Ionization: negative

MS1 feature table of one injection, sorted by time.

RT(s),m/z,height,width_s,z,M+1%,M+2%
467,217.846,5.1e0,3,-,-,-
467,145.929,8.1e0,4,-,-,-
468,102.947,2.7e1,8,-,-,-
468,159.871,1.5e1,4,-,-,-
470,164.844,1.0e1,5,-,-,-
470,173.861,8.1e0,5,-,-,-
471,160.837,1.9e1,5,-,-,-
471,118.992,8.1e0,5,-,-,-
471,125.872,3.5e1,8,-,-,-
471,118.933,6.1e0,7,-,-,-
472,199.806,1.0e1,4,-,-,-
472,178.867,7.1e0,5,-,-,-
473,195.811,2.9e1,4,-,-,-
473,145.926,1.2e1,4,-,-,-
474,170.831,2.7e1,7,-,-,-
474,161.868,1.4e1,5,-,-,-
474,117.933,1.5e1,2,-,-,-
474,103.920,1.3e1,5,-,-,-
475,671.370,6.1e0,5,-,-,-
475,183.007,1.4e1,5,-,-,-
475,146.933,1.3e1,4,-,-,-
475,188.846,5.1e0,5,-,-,-
476,197.805,2.7e1,12,-,-,-
476,162.977,6.1e0,6,-,-,-
477,102.950,1.9e1,6,-,-,-
477,170.834,3.9e1,5,-,-,-
477,160.840,2.9e1,6,-,-,-
478,125.873,3.8e1,8,-,-,-
478,103.918,1.4e1,3,-,-,-
478,165.861,5.1e0,4,-,-,-
478,163.866,9.1e0,8,-,-,-
479,562.090,1.8e1,7,-,-,-
479,134.983,9.1e0,5,-,-,-
479,168.836,1.8e1,4,-,-,-
481,197.805,2.7e1,4,-,-,-
481,141.869,1.4e1,9,-,-,-
481,183.010,1.3e1,4,-,-,-
481,157.862,7.1e0,5,-,-,-
483,563.113,1.5e1,7,-,-,-
483,173.870,1.2e1,4,-,-,-
